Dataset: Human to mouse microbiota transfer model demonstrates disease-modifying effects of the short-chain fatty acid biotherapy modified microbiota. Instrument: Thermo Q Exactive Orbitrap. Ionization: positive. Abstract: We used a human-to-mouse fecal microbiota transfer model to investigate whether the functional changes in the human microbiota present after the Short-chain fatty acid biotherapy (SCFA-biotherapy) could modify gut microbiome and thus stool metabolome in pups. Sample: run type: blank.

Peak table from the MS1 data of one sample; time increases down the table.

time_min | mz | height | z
20.49 | 255.0982 | 8.9e4 | -
20.51 | 265.1772 | 1.2e5 | -
20.54 | 395.2162 | 2.6e5 | -
20.54 | 702.4965 | 1.0e5 | -
20.54 | 302.5657 | 8.9e4 | -
20.56 | 321.9143 | 9.5e4 | -
20.57 | 174.1606 | 1.7e5 | -
20.57 | 392.8566 | 1.0e5 | -
20.57 | 319.1621 | 8.6e4 | -
20.59 | 428.7967 | 8.3e4 | -
20.60 | 340.3160 | 1.5e5 | -
20.62 | 340.8050 | 1.2e5 | -
20.62 | 359.7357 | 1.1e5 | -
20.64 | 342.8605 | 9.4e4 | -
20.65 | 368.8419 | 1.6e5 | -
20.65 | 352.2536 | 1.6e5 | -
20.65 | 303.9033 | 1.6e5 | -
20.65 | 188.9422 | 9.2e4 | -
20.67 | 251.1610 | 1.9e5 | -
20.67 | 212.1285 | 1.7e5 | -
20.67 | 340.3267 | 1.6e5 | -
20.67 | 362.2417 | 1.6e5 | -
20.67 | 118.0501 | 9.4e4 | -
20.67 | 613.4164 | 9.4e4 | -
20.68 | 104.1072 | 3.2e5 | -
20.72 | 212.9866 | 9.8e4 | -
20.73 | 166.1080 | 9.9e4 | -
20.76 | 224.1764 | 3.6e5 | -
20.78 | 98.9949 | 1.4e5 | -
20.80 | 186.9447 | 3.9e5 | -
20.80 | 102.0341 | 2.7e5 | -
20.80 | 122.5474 | 2.2e5 | -
20.80 | 213.1785 | 1.4e5 | -
20.80 | 162.1262 | 1.4e5 | -
20.80 | 111.0394 | 1.3e5 | -
20.80 | 364.5665 | 9.3e4 | -
20.83 | 117.0661 | 9.9e4 | -
20.84 | 185.1404 | 1.0e5 | -
20.86 | 215.1656 | 9.0e4 | -
20.88 | 359.2345 | 2.1e5 | -
20.88 | 212.1289 | 1.7e5 | -
20.88 | 340.2037 | 1.4e5 | -
20.92 | 428.7968 | 8.7e4 | -
20.94 | 434.8134 | 1.4e5 | -
20.94 | 453.4100 | 9.6e4 | -
20.96 | 175.1447 | 2.2e5 | -
20.96 | 100.1121 | 2.0e5 | -
20.97 | 158.1656 | 3.8e5 | -
21.05 | 302.8694 | 2.8e5 | -
21.05 | 301.2602 | 1.7e5 | -
21.05 | 340.2041 | 8.7e4 | -
21.07 | 212.1290 | 1.3e5 | -
21.07 | 340.3285 | 1.2e5 | -
21.07 | 212.0684 | 8.3e4 | -
21.13 | 309.1663 | 4.1e5 | 1
21.21 | 120.9725 | 2.8e5 | -
21.24 | 260.9126 | 2.3e5 | -
21.31 | 182.1029 | 1.8e5 | -
21.31 | 212.0628 | 1.5e5 | -
21.31 | 340.3384 | 1.3e5 | -
21.31 | 340.1921 | 1.2e5 | -
21.31 | 212.1343 | 1.1e5 | -
21.31 | 340.2943 | 1.1e5 | -
21.31 | 299.1611 | 1.1e5 | -
21.31 | 453.4101 | 9.7e4 | -
21.34 | 102.0340 | 3.0e5 | -
21.34 | 144.1261 | 2.4e5 | -
21.34 | 111.0393 | 1.8e5 | -
21.34 | 363.2069 | 1.1e5 | -
21.34 | 151.1340 | 8.6e4 | -
21.37 | 124.0410 | 3.9e5 | -
21.39 | 288.2483 | 1.2e5 | -
21.42 | 160.1813 | 8.8e4 | -
21.47 | 157.0289 | 3.3e5 | -
21.48 | 163.0619 | 3.9e5 | -
21.48 | 319.1627 | 3.6e5 | -
21.48 | 212.1122 | 1.6e5 | -
21.48 | 303.1555 | 1.4e5 | -
21.53 | 140.1081 | 8.4e4 | -
21.55 | 143.0489 | 1.3e5 | -
21.58 | 143.0112 | 1.1e5 | -
21.61 | 171.9599 | 2.7e5 | -
21.61 | 220.9200 | 2.6e5 | -
21.61 | 100.1119 | 1.7e5 | -
21.61 | 195.9753 | 1.5e5 | -
21.63 | 304.9377 | 2.6e5 | -
21.63 | 140.0216 | 1.9e5 | -
21.65 | 197.0093 | 2.2e5 | -
21.65 | 240.9986 | 1.0e5 | -
21.66 | 236.8978 | 4.1e5 | -
21.71 | 122.0066 | 3.7e5 | -
21.73 | 155.9823 | 2.7e5 | -
21.73 | 142.1172 | 1.3e5 | -
21.77 | 100.1119 | 1.9e5 | -
21.77 | 449.2183 | 1.8e5 | 2
21.77 | 340.3162 | 8.7e4 | -
21.79 | 263.9111 | 2.1e5 | -
21.79 | 340.3033 | 1.2e5 | -
21.85 | 340.2265 | 1.0e5 | -
21.87 | 212.0575 | 1.4e5 | -
